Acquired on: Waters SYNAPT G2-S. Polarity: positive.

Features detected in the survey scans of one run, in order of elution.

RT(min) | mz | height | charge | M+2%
5.09 | 508.3011 | 5.6e3 | - | -
5.09 | 243.1015 | 4.9e3 | - | -
5.09 | 447.3088 | 3.7e3 | - | -
5.09 | 271.2052 | 3.3e3 | - | -
5.09 | 252.1082 | 3.3e3 | - | -
5.09 | 482.3489 | 3.0e3 | - | -
5.09 | 436.1582 | 2.6e3 | - | -
5.09 | 123.0441 | 2.5e3 | - | -
5.09 | 617.3281 | 2.4e3 | - | -
5.18 | 411.2879 | 9.8e3 | - | -
5.18 | 445.2336 | 8.9e3 | - | -
5.18 | 431.3128 | 8.3e3 | - | -
5.18 | 645.3236 | 7.5e3 | - | -
5.18 | 473.3241 | 7.0e3 | - | -
5.18 | 243.0873 | 6.8e3 | - | -
5.18 | 297.1841 | 6.6e3 | - | -
5.18 | 406.2941 | 6.2e3 | - | -
5.18 | 437.3032 | 5.9e3 | - | -
5.18 | 409.3087 | 5.9e3 | - | -
5.18 | 455.3140 | 5.8e3 | - | -
5.18 | 307.2412 | 5.7e3 | - | -
5.18 | 285.1841 | 5.7e3 | - | -
5.18 | 427.2835 | 5.6e3 | - | -
5.18 | 407.2934 | 5.2e3 | - | -
5.18 | 395.2930 | 5.0e3 | - | -
5.18 | 629.3286 | 4.9e3 | - | -
5.18 | 471.3094 | 4.8e3 | - | -
5.18 | 445.2938 | 4.8e3 | - | -
5.18 | 425.3038 | 4.7e3 | - | -
5.18 | 453.2974 | 4.0e3 | - | -
5.18 | 399.1260 | 3.6e3 | - | -
5.18 | 308.1038 | 2.9e3 | - | -
5.18 | 443.3131 | 2.8e3 | - | -
5.18 | 536.3323 | 2.4e3 | - | -
5.18 | 217.1585 | 2.3e3 | - | -
5.18 | 194.0674 | 2.1e3 | - | -
5.18 | 451.3184 | 2.1e3 | - | -
5.24 | 647.3389 | 9.6e3 | 1 | -
5.24 | 444.3096 | 9.5e3 | - | -
5.24 | 405.2626 | 9.2e3 | - | -
5.24 | 412.2875 | 8.1e3 | - | -
5.24 | 426.3001 | 8.0e3 | - | -
5.24 | 259.0963 | 5.1e3 | - | -
5.24 | 671.3357 | 5.0e3 | - | -
5.24 | 595.3236 | 4.7e3 | - | -
5.24 | 313.0702 | 4.6e3 | - | -
5.24 | 528.2696 | 4.6e3 | - | -
5.24 | 538.3818 | 4.1e3 | - | -
5.24 | 314.1474 | 3.9e3 | - | -
5.24 | 489.1004 | 3.6e3 | - | -
5.24 | 149.0598 | 3.3e3 | - | -
5.24 | 409.2728 | 2.8e3 | - | -
5.24 | 701.2902 | 2.2e3 | - | -
5.24 | 751.2291 | 2.1e3 | - | -
5.24 | 231.1740 | 2.0e3 | - | -
5.24 | 834.5964 | 1.9e3 | - | -
5.24 | 343.2950 | 1.6e3 | - | -
5.32 | 688.3420 | 1.1e4 | 1 | -
5.32 | 664.3429 | 1.0e4 | 1 | -
5.32 | 209.1535 | 5.1e3 | - | -
5.32 | 584.2367 | 3.6e3 | - | -
5.32 | 512.2660 | 2.9e3 | - | -
5.32 | 310.2007 | 1.8e3 | - | -
5.38 | 644.3740 | 7.7e3 | 1 | -
5.38 | 796.5221 | 7.2e3 | 1 | -
5.38 | 642.3590 | 5.5e3 | - | -
5.38 | 820.5210 | 3.7e3 | - | -
5.38 | 844.5204 | 3.6e3 | - | -
5.38 | 590.1939 | 2.7e3 | - | -
5.38 | 169.1334 | 2.3e3 | - | -
5.38 | 824.5512 | 2.2e3 | - | -
5.47 | 369.2414 | 1.0e4 | - | -
5.47 | 492.2761 | 9.5e3 | 1 | -
5.47 | 287.2363 | 9.3e3 | - | -
5.47 | 363.2865 | 6.6e3 | - | -
5.47 | 443.2177 | 6.4e3 | - | -
5.47 | 351.2308 | 6.2e3 | 1 | -
5.47 | 317.0620 | 5.7e3 | - | -
5.47 | 421.2695 | 5.1e3 | - | -
5.47 | 155.0106 | 5.0e3 | - | -
5.47 | 335.0728 | 4.8e3 | - | -
5.47 | 441.2381 | 4.3e3 | - | -
5.47 | 325.2120 | 3.5e3 | - | -
5.47 | 584.2646 | 2.9e3 | - | -
5.47 | 203.1793 | 2.5e3 | - | -
5.47 | 194.1537 | 2.1e3 | - | -
5.53 | 832.2372 | 7.5e3 | - | -
5.53 | 522.2805 | 2.3e3 | - | -
5.53 | 173.0935 | 2.2e3 | - | -
5.53 | 429.0866 | 1.6e3 | - | -
5.53 | 265.1539 | 1.2e3 | - | -
5.59 | 263.1385 | 1.1e4 | 1 | -
5.59 | 637.2709 | 8.9e3 | - | -
5.59 | 457.0877 | 7.3e3 | - | -
5.59 | 505.2895 | 6.7e3 | - | -
5.59 | 383.1116 | 3.8e3 | - | -
5.59 | 551.3048 | 2.8e3 | - | -
5.59 | 374.2505 | 2.4e3 | - | -
5.59 | 361.3651 | 2.3e3 | - | -
5.59 | 550.6256 | 2.3e3 | - | -
5.67 | 484.3609 | 5.8e3 | - | -
5.67 | 510.2858 | 5.3e3 | - | -
5.67 | 226.1797 | 4.4e3 | - | -
5.67 | 489.3176 | 3.8e3 | - | -
5.67 | 230.2476 | 2.8e3 | - | -
5.67 | 514.5322 | 2.2e3 | - | -
5.67 | 240.2684 | 2.2e3 | - | -
5.67 | 836.2347 | 1.5e3 | - | -
5.73 | 703.3055 | 7.3e3 | 1 | -
5.73 | 337.2745 | 4.7e3 | - | -
5.73 | 161.1074 | 3.2e3 | - | -
5.73 | 619.2825 | 2.6e3 | - | -
5.73 | 322.2123 | 2.0e3 | - | -
5.73 | 131.0489 | 1.7e3 | - | -
5.82 | 215.1791 | 8.3e3 | - | -
5.82 | 254.2019 | 8.0e3 | - | -
5.82 | 131.0856 | 7.8e3 | - | -
5.82 | 187.1477 | 7.6e3 | - | -
5.82 | 201.1635 | 7.1e3 | - | -
5.82 | 147.1169 | 7.0e3 | - | -
5.82 | 521.1795 | 6.9e3 | - | -
5.82 | 287.1993 | 6.9e3 | - | -
5.82 | 133.1013 | 6.2e3 | - | -
5.82 | 299.1996 | 6.0e3 | - | -
5.82 | 781.4779 | 5.5e3 | 1 | -
5.82 | 301.2153 | 5.3e3 | - | -
5.82 | 105.0699 | 4.8e3 | - | -
5.82 | 489.2339 | 4.7e3 | - | -
5.82 | 469.2304 | 4.7e3 | - | -
5.82 | 446.2698 | 4.2e3 | - | -
5.82 | 221.1532 | 3.8e3 | - | -
5.82 | 448.3034 | 3.7e3 | - | -
5.82 | 485.2051 | 3.5e3 | - | -
5.82 | 117.0703 | 3.5e3 | - | -
5.82 | 523.1775 | 3.4e3 | - | -
5.82 | 166.0861 | 3.4e3 | - | -
5.82 | 193.1221 | 3.4e3 | - | -
5.82 | 107.0856 | 3.1e3 | - | -
5.82 | 543.1615 | 3.0e3 | - | -
5.82 | 121.1014 | 3.0e3 | - | -
5.82 | 235.1692 | 2.8e3 | - | -
5.82 | 233.1531 | 2.8e3 | - | -
5.82 | 195.1378 | 2.4e3 | - | -
5.82 | 265.1942 | 2.3e3 | - | -
5.82 | 149.1327 | 2.2e3 | - | -
5.82 | 559.1371 | 2.1e3 | - | -
5.82 | 527.1895 | 2.1e3 | - | -
5.82 | 167.1064 | 2.1e3 | - | -
5.82 | 109.1013 | 2.0e3 | - | -
5.82 | 181.1224 | 1.9e3 | - | -
5.82 | 249.1845 | 1.9e3 | - | -
5.82 | 219.1377 | 1.7e3 | - | -
5.82 | 166.0733 | 1.7e3 | - | -
5.82 | 193.1005 | 1.6e3 | - | -
5.82 | 279.2098 | 1.5e3 | - | -
5.88 | 271.0597 | 9.1e3 | - | -
5.88 | 304.2111 | 8.2e3 | - | -
5.88 | 447.0901 | 8.1e3 | - | -
5.88 | 187.0963 | 7.2e3 | - | -
5.88 | 518.2851 | 5.3e3 | - | -
5.88 | 189.1637 | 3.3e3 | - | -
5.88 | 319.1752 | 3.0e3 | - | -
5.88 | 356.0703 | 2.8e3 | - | -
5.88 | 289.2150 | 2.4e3 | - | -
5.88 | 502.3126 | 2.4e3 | - | -
5.88 | 453.2570 | 1.8e3 | - | -
5.96 | 116.0705 | 9.2e3 | - | -
5.96 | 552.2353 | 5.8e3 | 1 | -
5.96 | 397.3081 | 3.2e3 | - | -
5.96 | 536.2626 | 3.0e3 | - | -
5.96 | 393.2381 | 2.8e3 | - | -
5.96 | 673.3517 | 2.8e3 | - | -
5.96 | 538.2551 | 2.3e3 | - | -
6.02 | 608.2027 | 9.9e3 | 1 | -
6.02 | 246.1233 | 9.2e3 | - | -
6.02 | 514.2810 | 7.7e3 | 1 | -
6.02 | 164.0566 | 7.1e3 | - | -
6.02 | 689.3262 | 5.8e3 | - | -
6.02 | 429.2601 | 5.7e3 | 1 | -
6.02 | 427.1713 | 5.0e3 | - | -
6.02 | 285.1223 | 3.6e3 | - | -
6.02 | 411.1979 | 3.5e3 | - | -
6.02 | 177.1637 | 3.1e3 | - | -
6.02 | 598.3326 | 2.9e3 | - | -
6.02 | 721.5018 | 2.8e3 | - | -
6.02 | 266.1381 | 2.4e3 | - | -
6.02 | 458.4698 | 2.1e3 | - | -
6.02 | 258.2787 | 1.9e3 | - | -
6.02 | 326.3771 | 1.8e3 | - | -
6.02 | 318.2285 | 1.5e3 | - | -
6.02 | 311.2007 | 1.1e3 | - | -
6.08 | 290.1590 | 1.1e4 | - | -
6.08 | 592.2276 | 9.4e3 | 1 | -
6.08 | 494.2546 | 6.6e3 | 1 | -
6.08 | 302.1952 | 4.7e3 | - | -
6.08 | 648.2928 | 4.7e3 | - | -
6.08 | 127.1230 | 3.7e3 | - | -
6.08 | 526.2521 | 2.9e3 | - | -
6.08 | 687.3204 | 2.6e3 | - | -
6.08 | 542.2247 | 2.5e3 | - | -
